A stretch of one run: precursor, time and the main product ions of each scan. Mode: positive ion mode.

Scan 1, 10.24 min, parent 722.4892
439.199 (113) / 495.262 (619) / 496.268 (163) / 551.325 (597) / 552.329 (189) / 607.387 (394) / 608.391 (176) / 663.448 (189) / 664.448 (70) / 685.432 (999)

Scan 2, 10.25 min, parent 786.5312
123.090 (119) / 124.088 (999) / 495.266 (196) / 496.270 (124) / 551.327 (283) / 552.327 (91) / 607.386 (204) / 608.393 (113) / 663.454 (93) / 664.463 (94)

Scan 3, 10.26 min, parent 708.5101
439.202 (172) / 495.265 (999) / 496.268 (290) / 551.327 (972) / 552.331 (350) / 607.391 (753) / 608.395 (311) / 609.398 (75) / 663.454 (445) / 664.458 (181)

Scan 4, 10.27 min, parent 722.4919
439.199 (50) / 495.262 (215) / 496.265 (59) / 551.324 (204) / 552.326 (82) / 607.386 (126) / 608.393 (55) / 663.450 (71) / 685.431 (999) / 686.435 (54)

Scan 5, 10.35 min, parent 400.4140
124.109 (46) / 245.263 (54) / 282.316 (999) / 283.319 (177) / 284.332 (268) / 300.331 (228) / 301.321 (70) / 310.344 (80) / 344.355 (400) / 397.415 (48)

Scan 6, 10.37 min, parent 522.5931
239.233 (45) / 270.317 (50) / 296.333 (65) / 328.357 (185) / 352.356 (82) / 356.384 (77) / 357.386 (40) / 370.369 (55) / 520.578 (86) / 522.594 (999)

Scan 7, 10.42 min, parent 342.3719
170.191 (88) / 184.209 (83) / 254.284 (999) / 255.286 (146) / 256.295 (84) / 272.293 (485) / 273.293 (118) / 282.320 (130) / 310.350 (96) / 340.392 (370)

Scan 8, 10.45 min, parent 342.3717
212.238 (88) / 240.266 (87) / 254.283 (999) / 255.288 (189) / 256.303 (76) / 272.296 (592) / 282.316 (221) / 310.345 (75) / 340.395 (120) / 342.368 (120)

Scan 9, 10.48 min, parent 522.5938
239.234 (67) / 268.300 (51) / 270.316 (76) / 282.315 (49) / 328.355 (130) / 329.363 (39) / 352.353 (48) / 370.367 (60) / 520.587 (63) / 522.592 (999)

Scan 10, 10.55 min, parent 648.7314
111.116 (50) / 163.153 (50) / 185.220 (53) / 189.116 (57) / 328.359 (141) / 340.392 (89) / 341.156 (53) / 601.550 (50) / 646.720 (195) / 648.741 (999)

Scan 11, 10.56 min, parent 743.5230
333.201 (405) / 334.205 (89) / 377.318 (56) / 433.306 (999) / 434.312 (227) / 435.321 (59) / 492.320 (107) / 505.326 (79) / 506.333 (57) / 743.524 (278)

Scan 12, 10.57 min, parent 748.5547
367.186 (96) / 433.306 (999) / 434.308 (362) / 435.313 (126) / 492.318 (540) / 493.328 (90) / 505.329 (285) / 506.334 (110) / 617.417 (94) / 748.556 (261)

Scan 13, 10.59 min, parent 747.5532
333.203 (113) / 433.307 (999) / 434.310 (334) / 492.320 (182) / 493.324 (72) / 505.327 (143) / 506.335 (80) / 617.418 (218) / 618.424 (105) / 747.553 (230)

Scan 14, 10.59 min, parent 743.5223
333.203 (295) / 334.202 (72) / 377.319 (77) / 433.310 (999) / 434.310 (255) / 492.319 (48) / 505.331 (95) / 506.331 (70) / 617.416 (214) / 743.515 (123)

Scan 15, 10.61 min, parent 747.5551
207.101 (100) / 433.307 (999) / 434.310 (274) / 435.312 (53) / 492.319 (82) / 599.410 (42) / 617.417 (597) / 618.418 (286) / 619.431 (54) / 747.554 (250)

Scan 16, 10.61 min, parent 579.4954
281.293 (26) / 282.309 (23) / 295.297 (31) / 296.332 (30) / 300.327 (247) / 301.335 (32) / 539.424 (24) / 576.605 (25) / 576.645 (32) / 579.496 (999)

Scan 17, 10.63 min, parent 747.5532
207.096 (171) / 433.306 (999) / 434.311 (289) / 435.308 (61) / 492.322 (48) / 505.320 (66) / 617.415 (862) / 618.421 (359) / 619.429 (78) / 747.555 (222)

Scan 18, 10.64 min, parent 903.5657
460.222 (250) / 492.251 (191) / 519.238 (203) / 520.245 (770) / 521.248 (305) / 575.266 (179) / 606.284 (900) / 607.285 (362) / 886.557 (214) / 903.568 (999)

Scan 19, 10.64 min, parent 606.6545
267.269 (65) / 296.334 (25) / 297.327 (21) / 323.337 (30) / 340.395 (22) / 352.385 (23) / 354.380 (28) / 590.664 (38) / 604.667 (30) / 606.653 (999)

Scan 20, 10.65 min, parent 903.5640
460.225 (232) / 492.250 (275) / 505.224 (135) / 519.241 (287) / 520.246 (999) / 521.250 (295) / 606.283 (715) / 607.290 (303) / 886.558 (215) / 903.566 (606)

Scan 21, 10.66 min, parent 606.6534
97.104 (10) / 268.298 (10) / 283.320 (17) / 284.328 (32) / 285.334 (15) / 323.324 (38) / 337.217 (10) / 352.414 (11) / 604.646 (34) / 606.654 (999)

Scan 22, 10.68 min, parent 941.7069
335.218 (198) / 701.497 (357) / 765.528 (725) / 766.520 (390) / 835.607 (654) / 836.603 (336) / 853.620 (999) / 854.636 (527) / 855.628 (196) / 941.717 (217)

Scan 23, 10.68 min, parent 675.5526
107.052 (41) / 149.134 (36) / 250.180 (48) / 251.121 (34) / 355.382 (38) / 356.391 (59) / 357.354 (48) / 672.549 (47) / 675.554 (999)

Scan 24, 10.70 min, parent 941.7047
449.285 (250) / 461.364 (305) / 701.492 (348) / 765.533 (542) / 766.525 (293) / 835.606 (497) / 836.611 (350) / 853.618 (999) / 854.625 (587) / 855.628 (256)

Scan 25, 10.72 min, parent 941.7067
377.267 (336) / 461.361 (292) / 629.468 (316) / 701.499 (364) / 724.525 (305) / 741.530 (323) / 765.527 (325) / 835.607 (290) / 853.618 (999) / 854.609 (375)

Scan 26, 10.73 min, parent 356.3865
175.096 (40) / 226.223 (55) / 226.254 (143) / 227.259 (48) / 268.302 (75) / 282.307 (46) / 339.390 (87) / 354.407 (999) / 356.387 (206)

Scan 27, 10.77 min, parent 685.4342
221.115 (54) / 225.066 (62) / 323.139 (121) / 336.149 (63) / 505.342 (123) / 611.520 (61) / 617.486 (51) / 627.576 (65) / 683.552 (51) / 685.440 (999)

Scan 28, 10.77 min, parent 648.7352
191.101 (162) / 209.116 (43) / 326.336 (53) / 326.370 (44) / 328.352 (90) / 338.376 (42) / 646.493 (55) / 646.667 (40) / 646.712 (192) / 648.730 (999)

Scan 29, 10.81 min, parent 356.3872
118.129 (47) / 161.167 (47) / 241.049 (49) / 254.283 (50) / 272.287 (69) / 310.095 (59) / 310.351 (183) / 311.345 (71) / 354.408 (999) / 356.387 (273)

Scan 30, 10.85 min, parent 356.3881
118.126 (83) / 170.187 (42) / 268.300 (169) / 269.301 (68) / 286.299 (51) / 300.316 (59) / 310.342 (281) / 311.352 (59) / 354.410 (999) / 356.388 (97)

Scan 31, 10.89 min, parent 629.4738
211.203 (69) / 272.277 (53) / 351.255 (149) / 355.067 (61) / 379.223 (55) / 379.281 (999) / 380.287 (262) / 381.289 (71) / 407.310 (80) / 629.473 (464)

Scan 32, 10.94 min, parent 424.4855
200.233 (49) / 229.084 (25) / 254.274 (22) / 256.293 (24) / 272.293 (37) / 282.309 (27) / 284.332 (59) / 300.325 (151) / 301.330 (21) / 424.484 (999)

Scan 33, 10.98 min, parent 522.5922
239.238 (34) / 267.264 (30) / 268.307 (34) / 270.317 (21) / 284.328 (22) / 296.337 (32) / 328.356 (54) / 356.385 (36) / 520.586 (40) / 522.593 (999)

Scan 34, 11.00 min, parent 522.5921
239.240 (56) / 256.293 (27) / 270.314 (51) / 271.316 (40) / 284.330 (56) / 323.330 (24) / 328.356 (54) / 356.392 (51) / 520.584 (43) / 522.595 (999)

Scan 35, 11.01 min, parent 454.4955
216.233 (120) / 282.316 (205) / 284.331 (617) / 285.339 (136) / 298.309 (81) / 300.324 (739) / 301.344 (81) / 392.430 (110) / 452.471 (96) / 452.518 (999)

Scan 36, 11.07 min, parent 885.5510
447.349 (26) / 464.293 (28) / 501.393 (30) / 645.516 (52) / 756.616 (49) / 756.675 (30) / 757.599 (49) / 825.556 (29) / 827.568 (27) / 885.555 (999)

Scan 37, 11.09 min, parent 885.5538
138.139 (49) / 277.187 (50) / 319.267 (40) / 351.163 (41) / 593.292 (38) / 756.613 (132) / 757.583 (64) / 788.609 (40) / 826.504 (38) / 885.554 (999)

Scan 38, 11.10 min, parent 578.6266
267.270 (143) / 270.318 (139) / 295.294 (152) / 298.308 (187) / 300.325 (999) / 301.330 (376) / 324.350 (204) / 327.354 (155) / 356.386 (234) / 576.648 (180)

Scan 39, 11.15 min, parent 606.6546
267.272 (34) / 268.271 (20) / 284.338 (16) / 296.327 (47) / 298.320 (27) / 323.330 (25) / 352.404 (32) / 590.655 (23) / 604.667 (38) / 606.654 (999)

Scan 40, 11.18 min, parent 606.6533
107.005 (24) / 267.269 (57) / 270.316 (23) / 282.313 (29) / 296.332 (39) / 298.305 (28) / 323.321 (41) / 352.393 (56) / 590.663 (31) / 606.652 (999)

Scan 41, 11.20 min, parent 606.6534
137.137 (20) / 267.281 (20) / 284.304 (15) / 296.326 (47) / 323.329 (26) / 352.393 (25) / 356.388 (31) / 604.643 (23) / 604.672 (19) / 606.654 (999)

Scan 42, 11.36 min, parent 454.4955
133.966 (67) / 198.215 (87) / 200.238 (141) / 254.281 (73) / 282.319 (116) / 283.325 (89) / 284.327 (123) / 300.320 (184) / 367.398 (67) / 452.514 (999)

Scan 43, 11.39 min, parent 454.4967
133.979 (56) / 200.197 (67) / 237.129 (55) / 254.282 (181) / 258.277 (77) / 282.312 (81) / 284.331 (137) / 300.328 (140) / 324.360 (54) / 452.519 (999)

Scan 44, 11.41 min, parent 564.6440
281.296 (25) / 282.278 (176) / 283.279 (33) / 299.304 (31) / 309.330 (30) / 310.310 (152) / 311.313 (32) / 327.338 (37) / 328.356 (17) / 564.643 (999)

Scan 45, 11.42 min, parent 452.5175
187.019 (61) / 284.333 (304) / 298.313 (51) / 300.325 (160) / 301.325 (62) / 310.338 (64) / 328.350 (61) / 356.394 (55) / 450.509 (68) / 452.514 (999)

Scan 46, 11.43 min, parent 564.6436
281.294 (33) / 282.279 (247) / 283.282 (44) / 299.305 (42) / 309.324 (38) / 310.309 (213) / 311.312 (41) / 327.338 (54) / 328.342 (15) / 564.642 (999)

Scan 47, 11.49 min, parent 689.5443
369.344 (56) / 398.962 (58) / 433.217 (81) / 433.308 (999) / 434.314 (278) / 622.027 (61) / 686.428 (67) / 686.474 (89) / 687.439 (138) / 689.553 (448)

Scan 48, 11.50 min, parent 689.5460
223.130 (28) / 299.236 (30) / 323.209 (29) / 379.296 (42) / 393.305 (57) / 405.229 (39) / 433.305 (999) / 434.310 (223) / 686.429 (59) / 689.552 (300)

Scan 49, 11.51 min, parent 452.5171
97.100 (44) / 119.090 (46) / 165.087 (58) / 238.188 (41) / 282.318 (47) / 284.299 (50) / 284.331 (58) / 338.369 (137) / 450.501 (140) / 452.516 (999)

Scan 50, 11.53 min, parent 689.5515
182.969 (43) / 272.254 (46) / 338.373 (49) / 433.228 (58) / 433.308 (999) / 434.304 (366) / 587.492 (49) / 686.447 (95) / 687.455 (109) / 689.552 (463)

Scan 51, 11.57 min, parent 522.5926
256.302 (42) / 268.296 (30) / 270.313 (88) / 284.330 (49) / 296.332 (37) / 328.357 (40) / 356.393 (39) / 506.562 (25) / 520.591 (69) / 522.596 (999)

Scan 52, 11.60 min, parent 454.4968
159.123 (50) / 212.245 (44) / 254.284 (73) / 282.317 (165) / 284.331 (134) / 300.326 (85) / 301.332 (76) / 452.290 (46) / 452.458 (66) / 452.520 (999)

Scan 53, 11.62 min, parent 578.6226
282.314 (130) / 284.334 (48) / 295.299 (70) / 300.325 (227) / 325.336 (46) / 326.376 (46) / 352.406 (50) / 354.371 (49) / 576.641 (131) / 578.630 (999)

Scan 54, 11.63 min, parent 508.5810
256.300 (27) / 257.301 (7) / 284.330 (24) / 285.333 (7) / 338.379 (9) / 356.388 (145) / 357.389 (26) / 506.567 (5) / 508.580 (999)

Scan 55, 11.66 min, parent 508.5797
200.234 (6) / 256.300 (27) / 257.306 (5) / 284.330 (23) / 285.332 (5) / 338.375 (21) / 356.389 (164) / 357.389 (33) / 506.566 (9) / 508.580 (999)

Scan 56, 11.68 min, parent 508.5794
256.300 (25) / 284.330 (23) / 285.338 (6) / 338.375 (13) / 356.388 (190) / 357.393 (33) / 506.560 (10) / 508.580 (999)

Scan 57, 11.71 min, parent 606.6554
267.264 (64) / 284.321 (29) / 296.330 (29) / 323.330 (42) / 354.358 (28) / 356.388 (19) / 590.678 (29) / 604.641 (24) / 604.687 (37) / 606.654 (999)

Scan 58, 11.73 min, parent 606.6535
109.108 (26) / 267.274 (38) / 298.307 (39) / 323.328 (24) / 352.393 (52) / 354.375 (41) / 591.665 (20) / 604.627 (33) / 604.664 (27) / 606.656 (999)

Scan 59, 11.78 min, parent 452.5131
237.039 (44) / 282.320 (55) / 284.328 (119) / 285.339 (36) / 300.320 (95) / 328.354 (172) / 329.368 (46) / 338.366 (37) / 450.507 (36) / 452.515 (999)

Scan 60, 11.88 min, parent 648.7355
181.086 (54) / 271.333 (55) / 311.306 (55) / 328.361 (73) / 329.373 (55) / 338.371 (77) / 341.398 (78) / 393.188 (55) / 646.728 (63) / 648.734 (999)

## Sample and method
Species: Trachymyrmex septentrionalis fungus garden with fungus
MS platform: maXis
Extract: dichloromethane-methanol 2:1
Material: fungus garden
Method: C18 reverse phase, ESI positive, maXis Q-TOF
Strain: JKS1884
Study: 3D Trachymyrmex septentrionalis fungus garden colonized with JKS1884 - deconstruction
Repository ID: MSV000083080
